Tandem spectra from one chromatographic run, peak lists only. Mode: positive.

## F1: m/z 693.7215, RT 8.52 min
ion 88.1136: 29, ion 262.2522: 2, ion 284.2894: 1, ion 338.2728: 1, ion 340.2891: 2, ion 340.3569: 1, ion 394.3434: 2, ion 396.3523: 2, ion 407.3166: 1, ion 574.4770: 1, ion 588.6028: 1, ion 596.4988: 1, ion 606.6216: 13, ion 612.6158: 1, ion 630.6194: 4, ion 658.5811: 4, ion 676.5911: 1, ion 693.7226: 100

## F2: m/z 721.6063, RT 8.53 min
ion 59.0636: 14, ion 451.2186: 1, ion 579.5264: 1, ion 580.5359: 4, ion 721.6086: 100

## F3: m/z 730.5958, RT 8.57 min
ion 203.1859: 1, ion 287.2350: 2, ion 383.3104: 3, ion 383.3229: 1, ion 409.3377: 4, ion 411.3403: 2, ion 431.3143: 4, ion 433.3323: 4, ion 457.3344: 2, ion 485.3673: 5, ion 545.4476: 1, ion 547.4669: 28, ion 597.4872: 1, ion 625.5313: 2, ion 645.5274: 1, ion 672.6167: 1, ion 713.5629: 9, ion 730.5980: 100

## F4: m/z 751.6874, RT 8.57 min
ion 88.1139: 100, ion 89.1164: 17, ion 100.1114: 4, ion 361.2384: 7, ion 519.4479: 4, ion 520.4361: 6, ion 521.4595: 4, ion 522.4580: 4, ion 548.4716: 5, ion 549.4780: 5, ion 550.4975: 5, ion 576.5139: 4, ion 663.4384: 4, ion 716.5776: 4

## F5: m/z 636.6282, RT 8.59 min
ion 250.2534: 4, ion 252.2665: 3, ion 264.2664: 31, ion 266.2870: 3, ion 278.2851: 15, ion 282.2797: 4, ion 296.2926: 5, ion 600.6146: 3, ion 601.5081: 9, ion 618.6177: 100, ion 636.6268: 24

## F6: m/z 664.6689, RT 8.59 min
ion 59.0646: 25, ion 102.1348: 5, ion 278.2913: 9, ion 495.2602: 23, ion 496.2511: 9, ion 496.2687: 20, ion 551.3304: 18, ion 552.3297: 25, ion 563.3968: 31, ion 608.3643: 10, ion 608.3918: 46, ion 608.4177: 6, ion 629.5248: 70, ion 646.5602: 13, ion 646.6177: 7, ion 647.5332: 17, ion 647.5634: 20, ion 664.6700: 100

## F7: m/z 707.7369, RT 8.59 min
ion 263.2372: 4, ion 407.3154: 42, ion 408.3196: 60, ion 409.3314: 42, ion 410.3347: 60, ion 411.3452: 6, ion 412.3510: 8, ion 433.3308: 7, ion 434.3345: 12, ion 436.3509: 3, ion 490.3974: 4, ion 520.4415: 6, ion 574.4911: 18, ion 601.5201: 12, ion 602.5213: 100, ion 672.5657: 3, ion 690.5735: 21

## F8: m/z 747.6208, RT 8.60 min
ion 59.0632: 10, ion 432.3406: 1, ion 630.6139: 3, ion 662.5221: 2, ion 662.5586: 1, ion 687.4694: 1, ion 747.6200: 100

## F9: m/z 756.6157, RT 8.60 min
ion 411.3444: 5, ion 435.3468: 9, ion 437.3549: 5, ion 459.3445: 5, ion 485.3550: 3, ion 573.4877: 8, ion 623.4794: 2, ion 623.5155: 3, ion 674.5471: 2, ion 706.6248: 6, ion 710.6481: 4, ion 720.6478: 3, ion 737.6526: 2, ion 738.6463: 45, ion 739.5515: 3, ion 739.5853: 3, ion 754.1769: 2, ion 756.6117: 100

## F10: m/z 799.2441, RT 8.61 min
ion 59.0656: 8, ion 149.0255: 3, ion 391.2818: 21, ion 497.3870: 19, ion 498.4029: 28, ion 523.3947: 10, ion 524.3907: 7, ion 524.4124: 24, ion 525.4019: 33, ion 525.4116: 24, ion 526.4247: 24, ion 578.5079: 20, ion 578.5427: 15, ion 579.5160: 30, ion 750.6250: 11, ion 799.2413: 100

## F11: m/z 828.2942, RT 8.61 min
ion 88.1147: 100, ion 184.0656: 14, ion 225.1182: 31, ion 545.3845: 49, ion 741.4711: 85, ion 768.4890: 29

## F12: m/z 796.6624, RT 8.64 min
ion 185.1165: 1, ion 491.3743: 2, ion 497.3843: 28, ion 523.3967: 46, ion 525.4128: 2, ion 537.4195: 2, ion 577.5178: 32, ion 711.5514: 7, ion 747.6250: 5, ion 779.6389: 2, ion 796.6643: 100

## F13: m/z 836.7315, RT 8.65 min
ion 519.4389: 22, ion 521.4542: 32, ion 522.4537: 2, ion 537.4241: 2, ion 545.4543: 10, ion 547.4695: 37, ion 548.4682: 2, ion 549.4800: 5, ion 550.4897: 2, ion 563.4637: 4, ion 565.4791: 2, ion 573.4820: 19, ion 575.5009: 10, ion 591.4921: 4, ion 601.5184: 21, ion 801.6917: 58, ion 819.7018: 14, ion 836.7280: 100

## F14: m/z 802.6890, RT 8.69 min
ion 88.1140: 13, ion 184.0754: 3, ion 185.0759: 1, ion 491.4051: 3, ion 505.3886: 1, ion 517.4487: 1, ion 519.4398: 1, ion 545.4567: 1, ion 571.4664: 2, ion 573.4521: 1, ion 573.4850: 4, ion 574.4933: 1, ion 578.5139: 1, ion 599.4996: 11, ion 601.5149: 8, ion 742.4829: 1, ion 785.6246: 2, ion 802.6805: 100

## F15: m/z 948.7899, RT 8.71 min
ion 491.3700: 4, ion 491.3928: 1, ion 493.3864: 2, ion 503.3716: 1, ion 531.4062: 4, ion 601.5115: 1, ion 603.5389: 11, ion 615.4971: 12, ion 631.4890: 4, ion 649.4828: 1, ion 773.6315: 8, ion 879.7451: 1, ion 895.7653: 1, ion 897.7515: 5, ion 913.7126: 1, ion 913.7484: 2, ion 931.7241: 1, ion 948.7853: 100

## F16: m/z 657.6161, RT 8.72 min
ion 383.3152: 65, ion 384.3188: 100, ion 411.3477: 31, ion 412.3491: 58, ion 439.3786: 17, ion 440.3806: 40, ion 467.4081: 4, ion 468.4116: 13, ion 495.4405: 5, ion 496.4436: 17, ion 523.4730: 21, ion 524.4751: 95, ion 551.4993: 4, ion 552.5048: 26

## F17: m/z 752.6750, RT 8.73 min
ion 88.1137: 41, ion 493.4216: 4, ion 521.4552: 10, ion 549.4833: 3, ion 577.5268: 1, ion 752.6719: 100

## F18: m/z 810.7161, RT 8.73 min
ion 184.0748: 6, ion 493.4235: 16, ion 495.4415: 21, ion 511.4063: 7, ion 519.4393: 28, ion 521.4550: 70, ion 523.4719: 40, ion 537.4484: 7, ion 547.4677: 24, ion 549.4832: 14, ion 565.4688: 5, ion 575.4988: 21, ion 577.5181: 7, ion 592.4919: 5, ion 593.5040: 12, ion 775.6792: 22, ion 793.6849: 18, ion 810.7103: 100

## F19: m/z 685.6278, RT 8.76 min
ion 384.3196: 46, ion 385.3248: 58, ion 386.3242: 30, ion 410.3340: 51, ion 411.3358: 100, ion 412.3404: 76, ion 438.3682: 37, ion 439.3668: 58, ion 440.3697: 29, ion 466.3970: 30, ion 467.3982: 44, ion 468.4026: 42, ion 523.4614: 26, ion 524.4636: 54, ion 551.4911: 40, ion 552.4928: 56, ion 579.5270: 26, ion 580.5268: 88

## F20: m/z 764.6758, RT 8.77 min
ion 83.0882: 1, ion 88.1132: 2, ion 100.1132: 18, ion 102.1302: 3, ion 184.0738: 2, ion 185.0759: 1, ion 437.3686: 1, ion 466.3919: 1, ion 549.4792: 1, ion 550.4879: 1, ion 551.4996: 1, ion 575.4907: 2, ion 577.5215: 1, ion 578.5157: 1, ion 579.5307: 17, ion 705.5023: 1, ion 762.2300: 1, ion 764.6709: 100

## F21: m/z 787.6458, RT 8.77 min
ion 184.0736: 24, ion 185.0747: 1, ion 411.3492: 1, ion 489.3838: 1, ion 505.3912: 1, ion 559.4329: 2, ion 613.4836: 2, ion 727.5279: 2, ion 743.5174: 1, ion 787.6494: 100

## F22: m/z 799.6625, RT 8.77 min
ion 149.0211: 9, ion 184.0762: 21, ion 285.2508: 8, ion 391.2800: 27, ion 392.2836: 15, ion 465.3812: 8, ion 481.4217: 11, ion 521.4559: 22, ion 549.4717: 15, ion 551.4950: 15, ion 577.5246: 18, ion 578.5254: 9, ion 687.5390: 10, ion 714.5709: 100, ion 739.5034: 44, ion 739.5323: 22, ion 763.5482: 12, ion 797.1239: 11

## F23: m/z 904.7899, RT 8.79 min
ion 88.1135: 20, ion 293.2103: 16, ion 573.4836: 10, ion 575.4991: 36, ion 576.5056: 10, ion 577.5190: 73, ion 587.4619: 15, ion 603.5297: 11, ion 605.4774: 69, ion 607.4760: 9, ion 613.4778: 31, ion 630.4841: 9, ion 631.4921: 100, ion 851.7191: 10, ion 853.7331: 24, ion 869.7202: 86, ion 886.7364: 9, ion 887.7352: 24

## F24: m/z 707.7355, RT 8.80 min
ion 88.1143: 26, ion 407.3087: 10, ion 409.3322: 22, ion 410.3343: 10, ion 433.3269: 17, ion 434.3269: 13, ion 465.3988: 8, ion 490.4061: 12, ion 491.4043: 17, ion 519.4374: 16, ion 520.4456: 8, ion 523.4775: 26, ion 524.4752: 100, ion 578.5118: 13, ion 602.5273: 28, ion 603.5318: 13, ion 620.6330: 15, ion 707.7395: 86

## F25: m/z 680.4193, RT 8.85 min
ion 407.3068: 7, ion 495.2650: 36, ion 551.3220: 49, ion 575.4948: 22, ion 607.4018: 40, ion 663.4470: 100, ion 663.4805: 9

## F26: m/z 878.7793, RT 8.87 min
ion 88.1140: 6, ion 277.2163: 4, ion 293.2103: 13, ion 549.4860: 36, ion 551.5036: 24, ion 561.4490: 7, ion 587.4692: 15, ion 589.4793: 13, ion 598.5013: 6, ion 602.5136: 6, ion 605.4750: 100, ion 615.4931: 11, ion 633.5074: 4, ion 825.6736: 5, ion 827.7109: 15, ion 843.7086: 20, ion 860.7310: 4, ion 861.7115: 15

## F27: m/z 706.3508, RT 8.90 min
ion 184.0751: 3, ion 409.3270: 17, ion 433.3286: 26, ion 435.3506: 6, ion 461.3656: 8, ion 523.4704: 100, ion 575.5068: 3, ion 601.5139: 19, ion 689.7093: 8

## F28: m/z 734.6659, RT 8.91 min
ion 263.2371: 5, ion 435.3475: 39, ion 437.3631: 100, ion 439.3789: 15, ion 463.3785: 32, ion 489.3943: 25, ion 491.4103: 19, ion 517.4258: 84, ion 519.4411: 64, ion 545.4567: 15, ion 547.4731: 36, ion 573.4879: 25, ion 601.5190: 42, ion 699.5912: 3, ion 717.6022: 20

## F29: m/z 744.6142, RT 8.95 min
ion 184.0730: 31, ion 265.2523: 4, ion 445.3286: 44, ion 471.3466: 79, ion 473.3535: 10, ion 499.3410: 4, ion 521.4541: 34, ion 523.4747: 6, ion 527.3886: 4, ion 577.5166: 100, ion 603.5349: 19, ion 726.5947: 5, ion 727.5455: 9

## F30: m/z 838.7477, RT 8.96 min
ion 521.4541: 71, ion 523.4694: 41, ion 524.4711: 2, ion 547.4702: 52, ion 549.4851: 74, ion 550.4887: 3, ion 551.4960: 5, ion 564.4701: 3, ion 565.4751: 6, ion 575.4990: 37, ion 577.5160: 8, ion 593.5051: 4, ion 603.5321: 18, ion 803.7086: 34, ion 821.7216: 25, ion 838.7434: 100

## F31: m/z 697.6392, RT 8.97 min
ion 397.3302: 86, ion 398.3348: 90, ion 409.3294: 65, ion 410.3327: 82, ion 423.3492: 53, ion 424.3485: 94, ion 437.3642: 38, ion 438.3642: 57, ion 452.3817: 46, ion 479.4087: 28, ion 480.4134: 52, ion 508.4435: 27, ion 510.4606: 29, ion 522.4586: 53, ion 536.4759: 29, ion 564.5056: 100, ion 578.5267: 34, ion 592.5380: 98

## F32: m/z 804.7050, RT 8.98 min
ion 88.1137: 31, ion 414.2738: 1, ion 493.4261: 3, ion 505.3858: 1, ion 507.4037: 1, ion 519.4405: 2, ion 521.4587: 1, ion 531.4043: 1, ion 545.4569: 2, ion 547.4741: 7, ion 573.4905: 9, ion 575.5007: 17, ion 601.5165: 15, ion 603.5327: 3, ion 787.6485: 3, ion 804.7000: 100

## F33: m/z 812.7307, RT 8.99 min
ion 495.4419: 15, ion 521.4557: 70, ion 523.4715: 100, ion 539.4623: 8, ion 549.4866: 47, ion 551.5075: 6, ion 567.4872: 3, ion 577.5186: 9, ion 777.6923: 16, ion 795.7042: 32, ion 812.7271: 69

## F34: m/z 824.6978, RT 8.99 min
ion 523.3979: 29, ion 523.4695: 7, ion 525.4186: 22, ion 533.4558: 2, ion 537.4880: 4, ion 549.4915: 4, ion 551.4659: 9, ion 563.4979: 1, ion 565.4680: 3, ion 565.5132: 1, ion 579.5029: 3, ion 605.5507: 16, ion 739.5836: 20, ion 766.5967: 3, ion 775.6246: 1, ion 775.6462: 2, ion 807.6898: 2, ion 824.6992: 100

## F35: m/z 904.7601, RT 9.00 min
ion 88.1139: 2, ion 293.2127: 7, ion 575.4995: 4, ion 577.5175: 18, ion 589.4871: 2, ion 597.4853: 1, ion 605.4743: 23, ion 613.4836: 4, ion 631.4937: 36, ion 851.7040: 1, ion 853.7238: 5, ion 869.7017: 2, ion 869.7283: 7, ion 886.7472: 2, ion 887.7090: 1, ion 887.7386: 5, ion 904.7688: 100

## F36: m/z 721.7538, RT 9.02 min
ion 88.1142: 29, ion 407.3193: 2, ion 423.3447: 6, ion 423.3750: 3, ion 424.3561: 6, ion 447.3553: 2, ion 448.3536: 4, ion 519.4512: 3, ion 538.4899: 6, ion 576.5089: 3, ion 580.5306: 9, ion 580.5529: 4, ion 606.5583: 2, ion 616.6207: 2, ion 634.6452: 16, ion 686.6104: 7, ion 704.7057: 2, ion 721.7507: 100

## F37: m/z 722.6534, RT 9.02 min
ion 423.3456: 35, ion 425.3619: 100, ion 435.3464: 21, ion 437.3624: 27, ion 449.3624: 19, ion 451.3792: 22, ion 463.3793: 35, ion 477.3923: 42, ion 491.4068: 23, ion 505.4237: 62, ion 507.4390: 20, ion 519.4390: 42, ion 533.4547: 24, ion 535.4692: 24, ion 547.4673: 43, ion 561.4882: 26, ion 575.5041: 22, ion 589.5195: 40

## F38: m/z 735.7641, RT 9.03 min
ion 435.3457: 41, ion 436.3497: 53, ion 437.3622: 64, ion 438.3659: 87, ion 439.3770: 34, ion 440.3796: 44, ion 461.3604: 43, ion 462.3665: 72, ion 490.3975: 42, ion 518.4251: 46, ion 520.4423: 29, ion 547.4720: 26, ion 548.4749: 74, ion 550.4891: 27, ion 574.4886: 47, ion 576.5048: 100, ion 602.5198: 96, ion 718.6031: 43

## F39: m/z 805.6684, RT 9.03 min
ion 88.1128: 51, ion 493.4190: 9, ion 494.4259: 15, ion 522.4554: 12, ion 532.4018: 12, ion 547.4767: 12, ion 548.4702: 13, ion 549.4679: 14, ion 550.4952: 8, ion 574.4849: 14, ion 575.4973: 45, ion 576.5036: 100, ion 577.5118: 9, ion 578.5247: 15, ion 602.5286: 21, ion 604.5310: 19, ion 745.5135: 15, ion 788.6349: 16

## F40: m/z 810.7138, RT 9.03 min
ion 184.0730: 4, ion 489.3909: 43, ion 491.4075: 14, ion 495.4406: 33, ion 513.3893: 11, ion 515.4074: 5, ion 523.4697: 49, ion 537.4491: 100, ion 551.5016: 6, ion 565.4822: 75, ion 593.5106: 28, ion 597.4901: 6, ion 599.5037: 16, ion 621.4827: 5, ion 623.5037: 12, ion 750.5854: 4, ion 793.6397: 18, ion 793.6971: 9

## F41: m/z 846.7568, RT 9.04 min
ion 102.1300: 14, ion 103.1306: 7, ion 313.2756: 7, ion 545.4349: 9, ion 547.4288: 19, ion 549.4844: 18, ion 573.4805: 41, ion 575.5005: 11, ion 575.5179: 8, ion 577.5048: 7, ion 601.5080: 34, ion 605.5323: 8, ion 623.5008: 9, ion 661.6196: 26, ion 759.5789: 13, ion 811.7120: 24, ion 828.7353: 8, ion 829.7257: 100

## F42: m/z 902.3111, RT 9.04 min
ion 275.1999: 15, ion 575.5027: 32, ion 585.4894: 15, ion 587.4949: 45, ion 599.4915: 15, ion 599.5201: 11, ion 603.4445: 13, ion 603.4890: 23, ion 603.5148: 11, ion 605.4804: 21, ion 611.4612: 14, ion 629.4668: 45, ion 843.6772: 11, ion 849.7062: 20, ion 867.7328: 100, ion 867.7644: 25, ion 885.7361: 21, ion 902.3129: 23

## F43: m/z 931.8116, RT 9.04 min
ion 88.1133: 13, ion 293.2129: 13, ion 294.2159: 6, ion 602.5151: 9, ion 603.5349: 21, ion 604.5361: 46, ion 613.4837: 6, ion 614.4879: 12, ion 629.4832: 9, ion 630.4768: 15, ion 631.4925: 48, ion 632.4941: 100, ion 633.5118: 8, ion 634.5120: 10, ion 880.7438: 16, ion 896.7366: 28, ion 913.7634: 6, ion 914.7495: 21

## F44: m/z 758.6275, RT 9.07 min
ion 184.0722: 30, ion 411.3265: 3, ion 411.3631: 4, ion 459.3430: 3, ion 461.3489: 11, ion 485.3608: 16, ion 499.3517: 5, ion 535.4684: 7, ion 575.4990: 84, ion 577.5176: 9, ion 599.5275: 3, ion 689.5682: 8, ion 741.5803: 3, ion 741.6057: 13, ion 758.6161: 100

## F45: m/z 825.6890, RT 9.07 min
ion 439.3846: 3, ion 467.4048: 13, ion 524.4673: 4, ion 551.4763: 5, ion 740.5875: 4, ion 765.5482: 100, ion 767.5901: 4, ion 808.6631: 6

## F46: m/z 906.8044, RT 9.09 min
ion 88.1129: 5, ion 573.4784: 3, ion 575.5079: 4, ion 577.5174: 7, ion 589.4816: 3, ion 597.4813: 2, ion 599.5040: 3, ion 601.5239: 1, ion 603.5363: 1, ion 606.4810: 1, ion 607.4860: 2, ion 615.5012: 6, ion 633.5039: 3, ion 853.7229: 2, ion 855.7410: 5, ion 871.7300: 10, ion 889.7560: 2, ion 906.7928: 100

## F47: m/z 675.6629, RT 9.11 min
ion 360.3519: 19, ion 640.6273: 100, ion 675.6645: 11

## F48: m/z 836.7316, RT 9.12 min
ion 517.4171: 2, ion 521.4548: 21, ion 523.4716: 16, ion 537.4497: 27, ion 549.4842: 21, ion 563.4650: 47, ion 565.4812: 13, ion 577.5180: 9, ion 591.4947: 34, ion 593.5137: 4, ion 619.5295: 25, ion 801.6953: 2, ion 819.7042: 10, ion 836.7287: 100

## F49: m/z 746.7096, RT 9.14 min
ion 161.1311: 6, ion 184.0693: 4, ion 473.3636: 34, ion 501.4005: 13, ion 523.4702: 100, ion 563.5082: 8, ion 605.5483: 4, ion 680.6077: 3, ion 746.7019: 8

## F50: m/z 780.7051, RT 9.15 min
ion 88.1137: 50, ion 521.4566: 8, ion 549.4876: 22, ion 577.5185: 20, ion 603.5354: 2, ion 780.7025: 100

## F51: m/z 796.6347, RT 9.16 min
ion 102.1289: 46, ion 103.1280: 8, ion 495.4036: 7, ion 499.3685: 17, ion 523.3624: 8, ion 523.3821: 5, ion 523.4410: 12, ion 547.4608: 11, ion 551.4058: 8, ion 573.4785: 5, ion 575.5002: 31, ion 577.5168: 23, ion 577.5391: 6, ion 607.5697: 11, ion 779.6082: 4, ion 779.6712: 4, ion 794.1791: 4, ion 796.6449: 100

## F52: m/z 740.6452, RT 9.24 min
ion 438.3645: 5, ion 439.3693: 8, ion 440.3747: 10, ion 441.3831: 8, ion 442.3901: 8, ion 465.3879: 7, ion 466.3916: 6, ion 467.3931: 6, ion 494.4194: 4, ion 495.4218: 3, ion 521.4484: 6, ion 522.4495: 10, ion 523.4526: 10, ion 552.4934: 4, ion 577.5015: 5, ion 578.5083: 4, ion 579.5094: 9, ion 740.6511: 100

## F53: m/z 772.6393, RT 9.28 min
ion 161.1331: 4, ion 184.0720: 2, ion 473.3637: 9, ion 499.3740: 8, ion 501.3937: 5, ion 527.4055: 10, ion 549.4858: 50, ion 767.6018: 5, ion 772.6400: 100

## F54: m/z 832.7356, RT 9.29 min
ion 88.1140: 44, ion 521.4545: 2, ion 547.4708: 2, ion 573.4855: 10, ion 575.5026: 11, ion 601.5170: 37, ion 603.5353: 2, ion 815.6765: 2, ion 832.7339: 100

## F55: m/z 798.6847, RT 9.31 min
ion 161.1328: 6, ion 501.3920: 23, ion 525.3917: 35, ion 575.5026: 100

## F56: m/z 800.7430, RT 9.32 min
ion 161.1340: 8, ion 501.3926: 16, ion 502.3932: 17, ion 503.4034: 57, ion 505.4231: 21, ion 519.4331: 5, ion 520.4950: 5, ion 525.3879: 8, ion 526.3947: 24, ion 527.3970: 33, ion 575.4968: 15, ion 576.5012: 66, ion 577.5064: 100, ion 597.4810: 6, ion 599.5010: 53, ion 601.5257: 7, ion 782.7364: 13, ion 783.6432: 25

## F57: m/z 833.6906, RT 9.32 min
ion 88.1138: 100, ion 89.1177: 12, ion 521.4468: 10, ion 522.4581: 20, ion 536.3303: 5, ion 547.4705: 7, ion 548.4700: 6, ion 573.4838: 4, ion 574.4861: 14, ion 575.5024: 19, ion 576.5049: 54, ion 578.5196: 3, ion 601.5118: 13, ion 601.5428: 4, ion 602.5217: 32, ion 603.5250: 5, ion 604.5364: 10, ion 816.6765: 12

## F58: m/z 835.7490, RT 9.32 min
ion 88.1141: 13, ion 89.1154: 5, ion 102.1285: 5, ion 521.4564: 5, ion 522.4549: 6, ion 561.3329: 3, ion 561.4543: 4, ion 562.3210: 5, ion 562.4554: 4, ion 575.5015: 5, ion 576.5073: 6, ion 577.5061: 5, ion 578.5123: 8, ion 590.4765: 4, ion 618.5143: 4, ion 800.6853: 6, ion 818.6985: 5, ion 835.7404: 100

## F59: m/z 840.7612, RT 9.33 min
ion 518.4264: 6, ion 521.4523: 15, ion 523.4714: 39, ion 524.4667: 6, ion 525.4783: 6, ion 543.4371: 16, ion 545.4528: 16, ion 549.4858: 100, ion 551.5024: 93, ion 565.4855: 6, ion 566.4836: 17, ion 567.4886: 22, ion 577.5188: 19, ion 594.5154: 7, ion 597.4907: 14, ion 805.7250: 17, ion 823.6799: 20, ion 823.7311: 22

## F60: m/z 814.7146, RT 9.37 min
ion 261.2223: 6, ion 263.2367: 3, ion 515.4089: 8, ion 517.4241: 100, ion 519.4402: 61, ion 543.4392: 18, ion 571.4702: 14, ion 597.4866: 48, ion 599.5019: 51, ion 779.6474: 7, ion 797.6625: 51

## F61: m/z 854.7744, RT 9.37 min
ion 247.1704: 13, ion 537.4872: 93, ion 549.4848: 20, ion 559.4449: 11, ion 563.5040: 80, ion 565.5214: 27, ion 575.5081: 18, ion 577.5161: 35, ion 578.5238: 14, ion 581.5018: 15, ion 583.4434: 13, ion 599.4930: 13, ion 769.6154: 11, ion 794.5747: 23, ion 794.6052: 18, ion 819.7468: 18, ion 837.6533: 100, ion 837.7485: 20

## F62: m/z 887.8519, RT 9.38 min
ion 88.1136: 20, ion 574.4923: 11, ion 575.5013: 28, ion 576.5057: 67, ion 578.5212: 11, ion 588.4675: 21, ion 589.4788: 19, ion 590.4807: 28, ion 599.4980: 10, ion 600.5066: 15, ion 613.4818: 23, ion 614.4866: 47, ion 615.4881: 10, ion 616.4956: 9, ion 782.7361: 18, ion 852.7134: 39, ion 870.7241: 100, ion 887.8486: 98

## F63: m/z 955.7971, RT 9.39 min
ion 59.0641: 2, ion 602.5123: 1, ion 656.4863: 1, ion 657.4906: 1, ion 658.5025: 1, ion 793.6146: 1, ion 794.6214: 1, ion 794.6416: 1, ion 870.6626: 1, ion 870.7241: 3, ion 895.6321: 4, ion 895.7238: 2, ion 897.7525: 14, ion 919.7083: 1, ion 919.7598: 1, ion 920.7202: 2, ion 938.7569: 2, ion 955.8009: 100

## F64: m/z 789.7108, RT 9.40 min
ion 489.3917: 40, ion 490.3956: 67, ion 491.4080: 61, ion 492.4117: 100, ion 493.4235: 48, ion 494.4271: 84, ion 515.4084: 28, ion 516.4109: 55, ion 518.4282: 38, ion 572.4744: 37, ion 573.4844: 20, ion 574.4891: 67, ion 576.5056: 29, ion 599.4978: 21, ion 600.5054: 63, ion 601.5174: 25, ion 602.5202: 77, ion 772.6495: 97

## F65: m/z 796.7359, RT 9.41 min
ion 102.1290: 62, ion 796.7311: 100

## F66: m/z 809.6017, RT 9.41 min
ion 88.1134: 48, ion 89.1167: 6, ion 549.4844: 10, ion 549.5146: 2, ion 550.4918: 19, ion 564.4679: 2, ion 577.5203: 10, ion 578.5220: 26, ion 792.6840: 2, ion 807.1229: 3, ion 809.5991: 100

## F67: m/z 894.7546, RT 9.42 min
ion 574.4891: 4, ion 575.5007: 14, ion 576.5021: 38, ion 577.5122: 80, ion 578.5223: 32, ion 579.5229: 31, ion 594.5012: 4, ion 601.5184: 13, ion 602.5209: 38, ion 603.5251: 77, ion 604.5350: 17, ion 605.5381: 20, ion 620.5323: 4, ion 621.5422: 7, ion 841.7496: 7, ion 858.7578: 7, ion 859.7597: 100, ion 877.7756: 31

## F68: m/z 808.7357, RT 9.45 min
ion 88.1133: 54, ion 521.4548: 2, ion 535.4333: 2, ion 549.4863: 29, ion 577.5179: 48, ion 791.6693: 2, ion 808.7324: 100

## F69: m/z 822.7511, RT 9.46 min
ion 102.1286: 63, ion 822.7490: 100

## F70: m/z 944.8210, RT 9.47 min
ion 491.3725: 3, ion 503.4023: 3, ion 599.4966: 12, ion 601.5186: 15, ion 603.5242: 7, ion 627.5289: 20, ion 629.5483: 19, ion 647.5499: 3, ion 909.7856: 100, ion 927.7993: 9, ion 944.8198: 84

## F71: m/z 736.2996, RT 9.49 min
ion 437.3644: 65, ion 439.3595: 24, ion 439.3782: 47, ion 439.3861: 24, ion 465.4080: 24, ion 491.3873: 100, ion 493.4255: 88, ion 519.4337: 51, ion 519.4576: 39, ion 521.4268: 52, ion 521.4536: 19, ion 549.4991: 93

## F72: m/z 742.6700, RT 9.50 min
ion 439.3789: 5, ion 441.3854: 7, ion 442.3877: 8, ion 466.3951: 5, ion 467.4010: 11, ion 468.4035: 11, ion 469.4070: 10, ion 495.4282: 5, ion 496.4373: 6, ion 497.4385: 5, ion 522.4529: 5, ion 523.4588: 9, ion 524.4651: 13, ion 525.4696: 13, ion 552.4948: 4, ion 580.5222: 8, ion 581.5269: 9, ion 742.6703: 100

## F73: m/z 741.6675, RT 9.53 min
ion 439.3726: 3, ion 440.3814: 10, ion 441.3871: 8, ion 442.3877: 6, ion 466.3947: 11, ion 467.4005: 17, ion 468.4057: 13, ion 495.4315: 6, ion 496.4367: 7, ion 522.4567: 3, ion 523.4658: 8, ion 524.4722: 12, ion 525.4766: 4, ion 552.4982: 5, ion 578.5300: 3, ion 579.5220: 6, ion 580.5263: 10, ion 741.6705: 100

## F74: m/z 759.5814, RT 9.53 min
ion 184.0767: 11, ion 185.0763: 2, ion 264.2723: 4, ion 265.2742: 1, ion 503.5002: 3, ion 759.5809: 100

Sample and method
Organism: Homo sapiens
Sample: material: subcutaneous adipose tissue; method: QTOF positive mode; treatment: one hour after acute exercise
Dataset: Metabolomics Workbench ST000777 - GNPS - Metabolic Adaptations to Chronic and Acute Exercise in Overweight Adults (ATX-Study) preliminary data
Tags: Metabolomics Workbench, ST000777, MS analysis
